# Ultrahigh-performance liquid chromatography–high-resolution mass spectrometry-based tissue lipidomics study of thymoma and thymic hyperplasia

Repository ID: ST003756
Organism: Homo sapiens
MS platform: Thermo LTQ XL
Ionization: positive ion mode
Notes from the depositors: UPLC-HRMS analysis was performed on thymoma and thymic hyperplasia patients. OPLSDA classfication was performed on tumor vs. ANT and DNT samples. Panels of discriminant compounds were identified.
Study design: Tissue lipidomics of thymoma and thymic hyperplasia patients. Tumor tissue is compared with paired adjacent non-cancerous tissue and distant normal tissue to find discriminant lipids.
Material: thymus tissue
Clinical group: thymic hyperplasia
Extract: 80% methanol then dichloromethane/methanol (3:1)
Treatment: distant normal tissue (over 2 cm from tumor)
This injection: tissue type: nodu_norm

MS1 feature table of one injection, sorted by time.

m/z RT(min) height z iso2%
100.112 0.25 6.0e3 - -
102.124 0.25 3.5e3 - -
384.373 0.27 3.8e3 - -
160.181 0.27 3.6e3 - -
157.134 0.29 5.1e3 - -
429.416 0.36 1.2e4 - -
429.395 0.36 9.2e3 - -
385.342 0.36 4.4e3 - -
429.453 0.36 3.2e3 - -
382.332 0.38 1.4e4 - -
452.384 0.38 1.2e4 - -
358.368 0.40 3.5e4 1 -
388.393 0.40 4.4e3 - -
471.414 0.40 3.7e3 - -
429.377 0.40 3.5e3 - -
429.384 0.40 3.0e3 - -
336.326 0.42 6.7e3 - -
802.194 0.42 2.7e3 - -
386.354 0.43 2.4e4 - -
384.336 0.43 1.2e4 - -
384.330 0.43 5.9e3 - -
651.411 0.43 3.5e3 - -
384.360 0.45 1.4e4 - -
412.378 0.45 1.2e4 - -
429.420 0.45 9.6e3 - -
675.675 0.45 7.0e3 - -
368.425 0.45 6.9e3 - -
695.441 0.45 4.4e3 - -
384.381 0.45 2.7e3 - -
672.407 0.47 1.7e4 2 -
650.394 0.47 1.3e4 2 -
716.433 0.47 1.0e4 2 -
656.192 0.47 3.0e3 - -
606.368 0.48 1.5e4 2 -
628.381 0.48 1.4e4 2 -
694.420 0.48 1.4e4 - -
562.341 0.48 1.3e4 - -
584.355 0.48 1.1e4 2 -
608.383 0.48 1.1e4 - -
372.259 0.48 9.1e3 - -
738.447 0.48 7.8e3 - -
540.327 0.48 7.1e3 - -
692.405 0.48 5.0e3 - -
106.086 0.50 3.4e4 - -
202.180 0.50 3.3e4 - -
328.233 0.50 2.7e4 - -
564.357 0.50 2.2e4 - -
141.113 0.50 1.6e4 - -
151.097 0.50 1.6e4 - -
481.260 0.50 1.5e4 - -
105.103 0.50 7.6e3 - -
652.408 0.50 6.6e3 - -
525.286 0.50 6.5e3 - -
120.102 0.50 6.1e3 - -
306.264 0.52 4.4e4 - -
126.022 0.52 3.8e4 - -
137.071 0.52 3.5e4 - -
159.028 0.52 3.4e4 - -
443.394 0.52 3.3e4 - -
168.123 0.52 3.1e4 - -
258.111 0.52 2.9e4 - -
437.234 0.52 2.6e4 - -
292.181 0.52 2.2e4 - -
240.181 0.52 2.2e4 - -
289.163 0.52 2.0e4 - -
415.167 0.52 2.0e4 - -
175.002 0.52 1.8e4 - -
147.076 0.52 1.8e4 - -
144.102 0.52 1.5e4 - -
231.121 0.52 1.4e4 - -
347.204 0.52 1.2e4 - -
146.117 0.52 1.1e4 - -
143.048 0.52 1.0e4 - -
156.138 0.52 8.6e3 - -
182.081 0.52 8.2e3 - -
443.273 0.52 4.9e3 - -
273.168 0.53 2.9e4 - -
194.115 0.53 2.0e4 - -
497.234 0.53 1.8e4 - -
251.186 0.53 1.6e4 - -
541.260 0.53 1.5e4 - -
446.252 0.53 1.5e4 - -
209.139 0.53 1.4e4 - -
429.412 0.53 1.2e4 - -
476.313 0.53 1.0e4 - -
157.170 0.53 9.6e3 - -
158.118 0.53 7.9e3 - -
357.232 0.53 7.7e3 - -
257.223 0.53 6.2e3 - -
100.075 0.55 3.9e4 - -
334.295 0.55 3.5e4 - -
505.409 0.55 3.4e4 - -
114.091 0.55 2.6e4 - -
200.165 0.55 2.5e4 - -
106.950 0.55 2.0e4 - -
233.079 0.55 2.0e4 - -
432.288 0.55 1.4e4 - -
250.179 0.55 1.3e4 - -
650.463 0.56 2.1e4 - -
244.192 0.56 1.6e4 - -
242.212 0.56 1.4e4 - -
284.237 0.56 1.3e4 - -
105.042 0.56 1.2e4 - -
530.232 0.56 1.2e4 - -
497.242 0.56 1.1e4 - -
463.363 0.56 1.1e4 - -
227.128 0.56 8.6e3 - -
474.258 0.56 7.6e3 - -
384.309 0.58 4.4e4 - -
789.480 0.58 3.8e4 1 -
432.258 0.58 3.5e4 - -
393.312 0.58 3.3e4 - -
488.299 0.58 2.0e4 - -
435.331 0.58 1.8e4 - -
435.245 0.58 1.0e4 - -
448.231 0.58 6.5e3 - -
710.460 0.59 4.0e4 - -
432.216 0.59 3.7e4 - -
340.282 0.59 3.5e4 - -
432.263 0.59 3.2e4 - -
274.309 0.59 3.1e4 - -
797.585 0.59 2.7e4 - -
818.408 0.59 2.5e4 1 -
828.417 0.59 2.3e4 - -
828.432 0.59 1.3e4 - -
474.283 0.59 1.2e4 - -
338.333 0.59 1.0e4 - -
260.259 0.59 9.3e3 - -
391.290 0.59 9.1e3 - -
175.119 0.59 7.9e3 - -
1143.790 0.61 4.3e4 1 -
200.127 0.61 3.8e4 - -
851.395 0.61 2.9e4 1 -
478.382 0.61 2.8e4 - -
404.194 0.61 2.2e4 - -
108.061 0.61 1.8e4 - -
286.144 0.61 1.5e4 - -
363.336 0.61 1.1e4 - -
416.204 0.61 1.0e4 - -
338.324 0.61 1.0e4 - -
793.038 0.61 9.9e3 - -
198.180 0.61 9.7e3 - -
135.078 0.61 9.2e3 - -
294.577 0.61 8.7e3 - -
310.238 0.61 7.9e3 - -
122.125 0.61 6.8e3 - -
732.503 0.62 4.4e4 1 -
116.053 0.62 3.5e4 - -
641.535 0.62 3.3e4 1 -
455.175 0.62 2.6e4 - -
273.494 0.62 2.0e4 - -
800.503 0.62 2.0e4 - -
829.534 0.62 1.7e4 - -
422.311 0.62 1.4e4 - -
450.378 0.62 1.2e4 - -
198.342 0.62 1.2e4 - -
315.502 0.62 1.1e4 - -
200.134 0.62 1.1e4 - -
241.557 0.62 1.1e4 - -
256.228 0.62 1.0e4 - -
283.548 0.62 7.7e3 - -
200.130 0.64 2.9e4 - -
376.247 0.64 2.2e4 1 -
394.299 0.64 2.1e4 - -
555.524 0.64 2.0e4 - -
437.200 0.64 1.9e4 - -
808.018 0.64 1.5e4 - -
256.249 0.64 1.5e4 - -
265.087 0.64 1.4e4 - -
254.212 0.64 8.3e3 - -
394.282 0.65 3.2e4 - -
432.211 0.65 2.9e4 - -
483.247 0.65 2.7e4 - -
437.175 0.65 2.2e4 - -
318.283 0.65 2.1e4 - -
763.490 0.65 1.8e4 2 -
433.258 0.65 1.8e4 - -
461.284 0.65 1.3e4 - -
544.403 0.65 1.3e4 - -
275.304 0.65 1.1e4 - -
752.515 0.65 9.1e3 - -
851.542 0.65 8.0e3 - -
291.244 0.65 8.0e3 - -
115.069 0.65 6.6e3 - -
274.248 0.67 3.9e4 - -
274.311 0.67 3.1e4 - -
460.254 0.67 2.2e4 - -
719.464 0.67 1.9e4 2 -
409.280 0.67 1.6e4 - -
588.430 0.67 1.4e4 - -
373.256 0.67 1.4e4 - -
675.438 0.67 1.3e4 - -
742.482 0.67 1.3e4 - -
200.237 0.67 1.1e4 - -
503.309 0.67 1.1e4 - -
631.413 0.67 9.7e3 - -
232.134 0.67 8.9e3 - -
437.310 0.67 8.5e3 - -
199.133 0.68 3.3e4 - -
186.222 0.68 2.7e4 - -
697.450 0.68 1.5e4 2 -
353.986 0.68 1.3e4 - -
807.514 0.68 1.2e4 - -
502.279 0.68 1.0e4 - -
741.981 0.68 8.6e3 - -
456.351 0.70 3.9e4 1 -
244.264 0.70 3.8e4 - -
301.178 0.70 2.7e4 - -
200.124 0.70 2.6e4 - -
500.378 0.70 2.2e4 - -
665.534 0.70 2.0e4 1 -
699.526 0.70 1.8e4 - -
785.502 0.70 1.7e4 - -
170.096 0.70 1.0e4 - -
341.243 0.70 1.0e4 - -
609.401 0.70 9.2e3 - -
241.553 0.70 8.4e3 - -
294.243 0.71 2.9e4 - -
294.207 0.71 1.8e4 - -
450.203 0.71 1.7e4 - -
414.224 0.71 1.0e4 - -
453.175 0.71 9.9e3 - -
966.201 0.71 9.9e3 - -
314.269 0.71 9.2e3 - -
385.269 0.71 9.0e3 - -
189.097 0.71 6.7e3 - -
285.204 0.73 2.4e4 - -
324.285 0.73 1.6e4 - -
270.244 0.73 1.4e4 - -
227.164 0.73 1.3e4 - -
664.461 0.73 1.2e4 - -
488.367 0.73 8.7e3 - -
342.300 0.73 6.4e3 - -
147.113 0.73 6.3e3 - -
366.285 0.74 3.0e4 - -
314.342 0.74 2.7e4 - -
258.280 0.74 2.6e4 - -
620.435 0.74 2.4e4 1 -
397.200 0.74 2.1e4 - -
334.214 0.74 1.7e4 - -
318.241 0.76 3.3e4 - -
338.290 0.76 2.1e4 - -
302.301 0.76 2.0e4 - -
328.357 0.76 1.6e4 - -
286.275 0.76 1.3e4 - -
245.175 0.76 1.2e4 - -
294.264 0.76 1.1e4 - -
276.217 0.76 8.3e3 - -
269.249 0.76 7.9e3 - -
297.290 0.76 7.0e3 - -
390.336 0.76 5.5e3 - -
232.206 0.77 4.1e4 - -
389.111 0.77 3.3e4 - -
528.409 0.77 2.7e4 - -
259.191 0.77 2.6e4 - -
265.144 0.77 1.9e4 - -
405.260 0.77 1.8e4 - -
506.252 0.77 1.7e4 1 -
406.138 0.77 1.7e4 - -
267.173 0.77 1.7e4 - -
572.435 0.77 1.6e4 - -
200.128 0.77 1.5e4 - -
272.295 0.77 1.5e4 - -
320.256 0.77 1.4e4 - -
465.260 0.77 1.3e4 - -
616.461 0.77 1.2e4 - -
383.277 0.77 9.4e3 - -
509.285 0.77 9.4e3 - -
312.254 0.77 9.3e3 - -
392.315 0.77 8.5e3 - -
564.294 0.77 6.4e3 - -
520.269 0.77 6.4e3 - -
336.230 0.77 5.6e3 - -
648.443 0.77 4.5e3 - -
606.451 0.77 3.5e3 - -
332.331 0.79 4.2e4 1 -
472.362 0.79 3.3e4 1 -
354.336 0.79 2.8e4 1 -
368.425 0.79 2.5e4 1 -
321.149 0.79 1.6e4 - -
357.261 0.79 1.6e4 - -
232.173 0.79 1.4e4 - -
421.234 0.79 1.3e4 - -
308.291 0.79 1.2e4 - -
404.354 0.79 9.3e3 - -
370.331 0.79 9.1e3 - -
361.234 0.79 6.6e3 - -
799.327 0.79 6.2e3 - -
526.394 0.79 5.6e3 - -
398.362 0.79 5.4e3 - -
692.471 0.79 4.9e3 - -
329.209 0.80 3.2e4 - -
562.318 0.80 1.6e4 1 -
403.232 0.80 1.3e4 - -
534.284 0.80 1.3e4 - -
373.235 0.80 1.3e4 - -
338.333 0.80 8.1e3 - -
448.290 0.80 7.5e3 - -
590.349 0.80 7.2e3 - -
736.494 0.80 6.5e3 - -
368.315 0.80 6.1e3 - -
540.410 0.80 5.7e3 - -
678.477 0.80 4.8e3 - -
520.338 0.82 2.7e4 - -
502.291 0.82 1.3e4 - -
381.340 0.82 1.0e4 - -
442.314 0.82 6.5e3 - -
486.340 0.82 5.9e3 - -
204.175 0.82 4.7e3 - -
443.290 0.82 3.1e3 - -
300.290 0.83 3.2e4 - -
478.292 0.83 3.1e4 1 -
444.404 0.83 2.4e4 1 -
332.279 0.83 2.3e4 - -
398.232 0.83 2.1e4 - -
366.321 0.83 1.2e4 - -
269.209 0.83 8.5e3 - -
546.398 0.83 8.3e3 - -
631.609 0.83 8.2e3 - -
776.570 0.83 7.9e3 - -
590.424 0.83 7.6e3 - -
634.451 0.83 6.0e3 - -
285.335 0.83 5.6e3 - -
221.061 0.83 5.2e3 - -
458.346 0.83 5.0e3 - -
314.305 0.83 4.7e3 - -
438.341 0.83 4.5e3 - -
369.347 0.83 4.2e3 - -
414.320 0.83 4.0e3 - -
452.383 0.83 3.9e3 - -
304.249 0.85 2.8e4 - -
688.519 0.85 1.3e4 1 -
732.545 0.85 1.2e4 1 -
276.233 0.85 1.2e4 - -
502.372 0.85 9.2e3 - -
305.269 0.85 7.0e3 - -
291.246 0.85 6.6e3 - -
246.222 0.85 5.9e3 - -
364.853 0.85 4.4e3 - -
576.331 0.87 3.1e4 1 -
532.528 0.87 1.6e4 - -
296.332 0.87 1.1e4 - -
531.272 0.87 9.6e3 - -
485.288 0.87 7.5e3 - -
852.578 0.87 6.6e3 - -
429.395 0.87 6.5e3 - -
820.598 0.87 4.0e3 - -
463.130 0.88 4.1e4 1 14
336.326 0.88 3.7e4 1 -
350.290 0.88 3.4e4 1 -
556.441 0.88 3.1e4 1 -
600.466 0.88 2.9e4 1 -
644.493 0.88 2.0e4 1 -
508.187 0.88 1.5e4 - -
481.155 0.88 1.4e4 - -
252.233 0.88 1.2e4 - -
223.149 0.88 1.1e4 - -
726.565 0.88 9.8e3 - -
312.326 0.88 9.0e3 - -
330.327 0.88 7.4e3 - -
311.295 0.88 7.2e3 - -
427.388 0.88 6.9e3 - -
384.370 0.88 6.4e3 - -
656.487 0.88 5.9e3 - -
350.305 0.88 4.8e3 - -
372.347 0.88 4.4e3 - -
133.105 0.88 3.1e3 - -
512.415 0.90 4.0e4 1 -
170.066 0.90 3.5e4 - -
399.394 0.90 2.2e4 - -
583.413 0.90 2.2e4 1 -
384.357 0.90 1.9e4 - -
384.336 0.90 1.8e4 - -
326.305 0.90 1.8e4 - -
103.123 0.90 1.7e4 - -
674.460 0.90 1.4e4 - -
457.435 0.90 1.2e4 - -
526.408 0.90 1.0e4 - -
295.275 0.90 9.2e3 - -
892.452 0.90 8.7e3 - -
523.357 0.90 8.6e3 - -
808.553 0.90 8.2e3 - -
658.507 0.90 7.7e3 - -
251.144 0.90 7.2e3 - -
306.264 0.90 7.2e3 - -
384.327 0.90 7.2e3 - -
370.295 0.90 6.5e3 - -
520.434 0.90 6.4e3 - -
654.331 0.90 6.2e3 - -
205.075 0.90 6.2e3 - -
896.606 0.90 6.1e3 - -
692.415 0.90 5.6e3 - -
388.393 0.90 5.5e3 - -
501.345 0.90 5.4e3 - -
594.375 0.90 4.2e3 - -
339.332 0.90 3.2e3 - -
397.378 0.91 4.3e4 1 -
116.143 0.91 3.0e4 - -
250.956 0.91 2.8e4 - -
198.256 0.91 1.6e4 - -
